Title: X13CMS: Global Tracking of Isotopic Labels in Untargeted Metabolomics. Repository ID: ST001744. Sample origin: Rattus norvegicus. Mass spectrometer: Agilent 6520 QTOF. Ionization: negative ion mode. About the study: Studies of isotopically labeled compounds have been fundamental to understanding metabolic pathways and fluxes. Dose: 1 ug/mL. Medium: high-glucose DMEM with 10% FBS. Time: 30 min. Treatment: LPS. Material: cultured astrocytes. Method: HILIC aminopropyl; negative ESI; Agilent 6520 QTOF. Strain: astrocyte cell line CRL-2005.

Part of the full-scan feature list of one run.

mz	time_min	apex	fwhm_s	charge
279.057	24.59	1.2e5	27	1
295.031	24.59	7.3e4	27	1
257.068	24.61	1.7e4	95	-
446.054	24.62	1.5e4	23	-
210.036	24.67	1.1e5	38	1
226.010	24.70	5.7e4	35	1
158.988	25.14	1.6e4	128	-
156.990	25.17	1.7e5	143	-
320.994	25.17	1.5e4	67	-
238.992	25.23	1.7e4	91	-
141.016	25.25	4.4e5	263	1
223.018	25.26	2.5e4	187	-
213.083	25.75	1.8e4	90	-
243.073	25.78	3.4e4	66	1
225.097	25.81	1.6e4	42	-
313.181	25.84	2.8e4	49	-
145.097	25.86	2.5e5	71	-
227.099	25.87	6.9e4	75	-
146.100	25.92	1.9e4	76	-
357.167	26.01	1.7e4	92	-
135.029	26.61	7.2e4	136	-
131.081	26.72	2.1e4	83	1
292.078	27.09	1.6e4	74	-
99.006	28.17	1.9e4	325	-
217.001	28.47	3.1e4	97	1
201.024	28.58	2.7e4	96	-
286.121	29.45	4.5e4	77	1
195.049	29.47	2.7e4	102	1
313.132	29.48	6.7e4	58	1
255.230	31.14	5.1e4	1245	-
217.001	31.30	1.2e5	98	-
174.990	31.50	2.0e4	130	1
202.025	31.50	2.0e4	101	-
201.024	31.72	9.7e4	103	-
203.021	31.74	1.6e4	104	-
236.990	31.75	2.2e4	103	-
88.040	32.97	1.6e4	23	-
132.029	33.00	3.1e5	23	1
301.061	33.03	4.2e4	22	1
228.043	33.07	2.1e4	30	-
